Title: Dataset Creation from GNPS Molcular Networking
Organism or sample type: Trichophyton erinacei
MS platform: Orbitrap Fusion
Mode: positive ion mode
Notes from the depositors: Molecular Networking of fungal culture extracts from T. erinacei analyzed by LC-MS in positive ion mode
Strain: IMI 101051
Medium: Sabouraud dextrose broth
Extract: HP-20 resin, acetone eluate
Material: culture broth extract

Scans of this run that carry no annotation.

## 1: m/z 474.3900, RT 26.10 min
236.1391:14 237.1231:2 456.3681:100 457.3740:31

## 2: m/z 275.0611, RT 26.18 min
71.1881:2 85.0981:23 127.1211:27 149.0761:100

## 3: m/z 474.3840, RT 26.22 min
236.1551:15 237.1531:2 456.3521:100 457.3600:31

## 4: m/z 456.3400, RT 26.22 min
144.0451:100 145.0760:7 162.1380:8 200.1160:24 201.0401:4 218.1791:7 369.3151:46 370.3230:13 397.3581:2 412.3500:44 413.3501:17

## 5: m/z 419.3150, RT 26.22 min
127.1561:15 149.0631:89 272.7941:1 274.3051:14 275.1051:100 293.1561:17

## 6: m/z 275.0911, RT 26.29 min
71.2011:2 85.0411:14 126.3211:1 127.1191:17 149.0081:100

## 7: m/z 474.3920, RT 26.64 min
200.2011:1 236.1401:13 237.0971:1 456.3761:100 457.3900:30

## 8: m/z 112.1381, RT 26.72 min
57.9161:6 68.9541:2 71.0491:19 83.0720:12 85.0851:100

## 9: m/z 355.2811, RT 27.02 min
109.0650:8 127.1151:89 128.0330:2 137.0991:15 155.1351:100 156.0410:7 235.0080:3 287.0710:1

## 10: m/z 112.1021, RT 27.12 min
57.9671:7 68.9741:1 71.0471:21 83.0841:11 85.0981:100

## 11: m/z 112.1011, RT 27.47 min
58.0391:8 69.0711:2 70.9851:18 83.0931:11 85.1051:100

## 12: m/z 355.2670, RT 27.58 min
109.1450:9 127.1561:89 128.1380:3 155.0871:100 156.0461:5 172.9910:1 183.1200:3

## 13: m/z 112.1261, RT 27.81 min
57.9731:7 68.9761:2 70.9841:22 83.0121:11 85.1071:100

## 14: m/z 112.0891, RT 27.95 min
57.9741:8 69.0310:2 71.0491:18 83.0510:12 85.0771:100

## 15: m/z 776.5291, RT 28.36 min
346.2440:16 347.2440:8 463.2890:8 496.3121:100 497.3040:18 506.3711:18 507.3671:8 524.2881:33 525.2490:12 578.4011:7 596.4681:49 597.5770:9 614.5151:66 615.5220:25 758.4760:92 759.5190:49 760.5710:10

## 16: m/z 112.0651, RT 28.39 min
57.9481:8 68.9600:3 71.0311:22 83.0641:12 85.0971:100

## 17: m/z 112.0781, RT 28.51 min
57.9881:7 68.9570:2 71.0671:23 83.1041:11 85.0121:100

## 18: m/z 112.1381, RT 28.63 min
57.9441:6 69.0171:2 71.0051:21 83.1190:11 84.9691:100

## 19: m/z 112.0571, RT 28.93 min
58.0121:29 68.9251:8 71.0461:100 83.0681:52

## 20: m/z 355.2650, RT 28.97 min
109.0761:13 127.1001:85 128.0231:5 137.1391:13 138.0330:2 155.0931:100 156.1760:5 183.1300:2

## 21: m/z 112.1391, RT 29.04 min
58.0261:6 69.0500:2 71.0051:17 83.0161:10 85.0701:100

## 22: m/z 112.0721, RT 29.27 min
58.0301:6 69.0140:2 70.9651:17 82.9971:10 84.9911:100

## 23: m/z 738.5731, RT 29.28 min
259.2361:12 260.1940:2 276.3181:22 277.2540:5 294.2951:3 300.3531:6 338.3410:2 340.2991:2 396.3430:6 397.2901:2 546.4850:3 547.4501:1 558.4971:100 559.4470:39 560.4691:19 561.4821:8 576.5010:29 577.4481:9

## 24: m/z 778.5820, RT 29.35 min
348.2551:10 496.2901:100 497.3230:30 506.2801:13 524.2950:17 598.5190:67 599.4811:28 616.5101:51 617.4750:17 760.5630:32 761.5461:17

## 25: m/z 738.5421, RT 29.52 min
259.2451:10 260.2431:1 276.3101:23 277.2800:4 294.2531:3 300.3091:5 301.3010:1 338.2900:2 396.2811:7 546.4410:3 557.9100:1 558.5411:100 559.4810:37 560.5130:16 561.5311:6 576.5300:27 577.4531:9

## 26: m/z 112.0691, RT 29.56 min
58.0241:5 69.0491:2 71.0231:18 83.0631:11 85.0711:100

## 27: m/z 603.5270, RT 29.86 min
175.1601:10 185.2080:10 189.0361:17 207.0470:9 247.1781:9 249.1731:13 263.2431:100 265.1710:25 267.2220:17 283.2000:11 301.3040:27 319.2061:65 341.2440:66 342.3810:8 445.3671:7 529.4761:21 530.7030:8 548.0210:9

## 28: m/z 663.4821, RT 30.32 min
495.2521:4 496.3040:1 551.3071:38 552.2670:8 606.7531:3 607.3860:100 608.3630:16

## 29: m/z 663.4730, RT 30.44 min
495.2791:4 496.2521:1 551.3431:42 552.3820:8 606.4531:4 607.3380:100 608.3680:17

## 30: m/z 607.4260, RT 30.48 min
495.2790:26 496.2350:10 551.3190:100 552.2750:32 553.2111:2

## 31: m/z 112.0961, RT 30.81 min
57.9961:6 69.0421:2 71.0191:21 82.9961:11 85.0331:100

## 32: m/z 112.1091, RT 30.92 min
58.0031:5 69.0141:1 70.9821:16 83.0231:11 85.0891:100

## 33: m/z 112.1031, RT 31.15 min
57.9561:6 68.9021:1 70.9991:18 83.0511:11 85.0481:100

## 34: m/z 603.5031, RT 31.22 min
189.1600:8 241.0940:7 245.2421:24 246.1880:8 247.2801:5 250.1760:6 263.2090:71 265.0951:26 267.2050:20 305.3080:8 319.2501:100 320.1320:23 325.2300:8 339.1911:26 340.1760:6 341.2780:80 511.4300:13 529.3640:23

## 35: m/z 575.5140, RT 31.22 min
175.0820:7 200.0991:6 219.1190:7 227.1160:5 239.2091:24 241.1270:5 245.1571:29 254.9810:4 301.1970:8 313.2381:100 314.3071:9 319.2891:59 320.2521:5 335.2460:6 465.5701:4 483.5081:5 501.3931:9 519.5390:6

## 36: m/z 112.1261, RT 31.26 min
57.9381:7 68.9720:2 71.0051:17 83.0661:10 85.0891:100

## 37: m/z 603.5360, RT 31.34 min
177.1881:21 189.2450:8 201.1021:7 214.9840:7 245.2360:21 263.2050:100 264.0760:16 265.2470:25 267.1540:24 319.2850:98 320.2790:39 325.2471:18 335.1810:19 339.1490:7 341.2480:76 349.3890:8 511.5750:12 529.6180:17

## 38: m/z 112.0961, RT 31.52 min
58.0350:7 68.9270:2 71.0291:19 83.0461:10 85.0651:100

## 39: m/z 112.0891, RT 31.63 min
57.9711:7 68.9721:1 71.0051:17 83.0541:11 85.0471:100

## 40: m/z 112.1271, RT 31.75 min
57.9871:6 69.0500:2 71.0521:20 82.9971:10 85.1021:100

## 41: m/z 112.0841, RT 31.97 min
57.9511:8 69.0190:2 71.0181:19 83.0051:10 85.1031:100

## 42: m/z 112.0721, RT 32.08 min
57.9521:6 69.0320:2 71.0511:17 83.0251:10 85.1011:100

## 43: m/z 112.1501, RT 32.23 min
57.9701:8 69.0010:2 71.0011:17 83.0051:11 85.0811:100

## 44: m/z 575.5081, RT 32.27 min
175.2120:5 221.1471:14 239.2300:39 241.1340:5 245.1781:30 261.1060:6 263.2171:72 264.2670:8 283.1700:6 295.3310:4 313.3030:95 314.3490:9 319.2941:100 320.1550:5 335.1300:6 501.5381:14 502.3420:5 568.9650:4

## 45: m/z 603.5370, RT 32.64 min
193.1311:10 221.1190:8 245.1631:11 263.2751:64 264.1420:8 265.2310:37 267.2131:40 319.2561:100 320.2220:16 335.2040:8 339.2401:23 341.3951:67 461.4090:8 511.5430:12 512.3670:9 529.4240:9 531.4790:8 586.5521:11

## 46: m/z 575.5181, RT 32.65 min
177.0680:7 185.1390:9 189.0680:9 190.1850:6 239.2071:23 245.1631:31 263.2460:100 266.1410:10 277.1890:7 298.1940:8 313.2761:89 314.2120:6 316.9990:7 319.2251:58 320.1400:32 335.1171:25 349.4260:10 501.4451:10

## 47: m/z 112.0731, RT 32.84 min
57.9971:8 69.0780:2 71.0581:20 83.0221:11 85.0561:100

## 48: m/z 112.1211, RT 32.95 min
58.0411:6 69.0191:1 71.0491:16 83.0451:11 85.0931:100

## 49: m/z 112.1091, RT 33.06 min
57.9991:6 69.0100:1 70.9801:18 83.1131:11 85.0351:100

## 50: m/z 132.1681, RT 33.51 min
69.9911:26 84.0141:8 86.1101:3 88.0841:43 89.0980:2 103.9740:1 105.1271:2 114.1361:100 115.0401:5

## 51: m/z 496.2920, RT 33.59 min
317.2480:2 327.2161:4 335.2620:23 336.2371:2 353.2310:6 371.2901:3 378.1871:7 459.4550:1 460.2660:61 461.3240:3 477.4521:3 478.2680:100 479.2170:5

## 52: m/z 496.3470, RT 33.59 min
317.3090:2 335.2111:24 336.2070:4 353.2740:5 354.2381:1 371.2371:3 378.1871:6 460.2520:65 461.1851:8 477.5811:1 478.2810:100 479.2530:12

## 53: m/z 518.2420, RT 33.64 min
148.0180:3 281.0220:3 375.1901:4 376.2341:1 392.2160:2 393.2391:61 394.2480:12 482.2431:7 499.3300:6 500.2711:100 501.2840:24 503.0361:5

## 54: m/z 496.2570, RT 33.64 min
317.2681:2 335.2811:23 336.2600:1 353.2201:5 371.2350:4 378.1420:7 459.4011:1 460.2430:65 461.2951:4 478.2211:100 479.1660:7

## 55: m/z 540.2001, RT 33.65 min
363.9471:8 371.1880:24 372.1230:13 377.9620:6 430.1681:6 458.1010:10 486.0681:31 487.1050:5 494.2361:8 495.9550:9 504.1360:9 505.0580:5 512.1841:19 520.0270:10 521.0630:15 522.1711:100 523.1921:31 524.1591:5

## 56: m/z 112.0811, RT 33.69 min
58.0071:5 68.9080:1 70.9641:20 83.0091:12 85.0961:100

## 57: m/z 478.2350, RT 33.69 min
253.1581:4 317.2681:10 318.2050:3 335.2501:73 336.2120:18 352.2601:2 353.2241:27 354.2431:8 378.1711:12 379.1720:3 392.2491:2 445.7451:6 446.7581:1 458.9970:2 460.2390:100 461.1941:23 462.1431:1

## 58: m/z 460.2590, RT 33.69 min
253.2020:6 307.2371:1 317.2241:15 318.2310:4 335.2641:100 336.2640:29 378.1430:19 379.1170:6 392.1720:3 404.2050:2

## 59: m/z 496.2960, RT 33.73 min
253.1371:1 317.2870:2 335.2631:24 336.2521:2 353.2021:6 371.2451:4 378.1230:6 460.2161:66 461.1990:6 477.4691:2 478.2490:100 479.2061:10

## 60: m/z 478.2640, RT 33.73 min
208.0110:2 235.1771:1 253.2731:3 293.2751:1 317.2521:6 318.2170:4 335.2540:77 336.2201:26 352.1000:1 353.2431:26 354.2361:6 378.1901:13 379.2391:3 392.1781:2 404.3501:1 460.2641:100 461.2021:26 462.0251:2

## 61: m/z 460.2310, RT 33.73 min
253.2400:4 308.3221:2 317.3080:15 318.2340:7 334.2701:2 335.2141:100 336.2431:35 352.2510:2 378.1821:23 379.1731:4 392.1490:1 404.0310:1

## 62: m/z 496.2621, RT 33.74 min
317.3141:2 335.2350:23 336.1551:2 353.2550:5 371.2761:4 378.1670:7 392.1920:1 460.2730:64 461.4411:2 478.2390:100 479.1380:5

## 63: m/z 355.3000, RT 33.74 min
109.1151:12 127.1641:76 128.1570:8 137.1230:17 138.0820:1 155.1051:100 156.1671:10 336.2231:1 337.2821:1

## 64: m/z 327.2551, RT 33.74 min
109.1320:12 127.1111:100 128.0531:12

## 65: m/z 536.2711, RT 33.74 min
393.2460:4 394.1880:1 411.2220:100 412.2031:24 413.0421:1 500.2180:3 501.2570:1 518.2711:29 519.2510:9

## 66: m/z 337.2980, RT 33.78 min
175.1351:2 187.0751:3 209.1951:20 215.1911:2 223.1561:3 225.1571:4 227.1211:13 239.1941:2 241.1641:3 255.1691:3 263.1901:3 281.2420:3 293.1880:5 295.2301:3 309.2780:9 318.2841:4 319.2330:100 320.2111:8

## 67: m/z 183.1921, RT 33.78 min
70.1001:8 86.0940:3 127.1271:13 154.1801:1 155.1211:100 156.0551:9 165.1711:2

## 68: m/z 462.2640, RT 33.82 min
199.1321:1 208.0761:7 209.1550:2 213.1871:3 223.1471:1 227.2241:6 239.1741:1 241.1861:5 260.1051:1 295.2480:3 309.2451:4 310.2300:1 319.2650:23 320.2220:5 336.4021:2 337.2890:100 338.2370:18 444.2310:3

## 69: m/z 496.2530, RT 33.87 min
317.2401:2 335.2560:24 353.2501:6 371.2541:4 378.2231:6 459.2211:1 460.2161:60 461.2961:2 477.1541:2 478.2220:100 479.2630:5

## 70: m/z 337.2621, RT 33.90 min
187.0690:3 209.2150:21 213.1321:3 223.1941:3 225.2251:3 227.2451:12 237.1411:2 239.1621:3 241.2330:3 255.1631:3 263.1421:3 277.2310:2 281.2170:4 293.2300:3 295.2090:3 309.2371:8 319.2201:100 320.2771:7

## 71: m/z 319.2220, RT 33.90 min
157.2060:5 171.1371:5 181.0091:9 207.1021:6 209.1271:100 210.1291:14 211.2261:5 223.1890:20 225.1180:9 227.0961:5 235.1231:11 237.1361:23 249.1721:19 251.1621:6 263.1911:35 277.2240:18 291.1761:5 304.1671:11

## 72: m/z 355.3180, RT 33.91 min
109.1230:8 110.1090:1 127.1341:86 128.0590:5 137.1601:11 145.1300:1 155.1441:100 156.1461:10 201.0701:1 327.0481:1

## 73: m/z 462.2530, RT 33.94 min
199.1101:2 208.0820:6 209.0651:2 213.2131:3 227.1990:5 241.2091:5 242.1470:1 295.2061:3 309.2851:4 310.1960:1 319.2541:21 320.2470:6 337.2290:100 338.1941:21 338.9101:2 420.2650:1 444.1781:3 445.1771:1

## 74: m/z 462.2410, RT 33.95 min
208.1221:4 209.1360:2 213.2121:2 225.1691:2 227.1761:5 239.1241:1 241.2461:4 260.1310:2 295.2731:3 309.2551:3 310.2610:1 319.2881:22 320.2791:6 336.3931:5 337.2520:100 338.2690:24 420.1411:1 444.2531:2
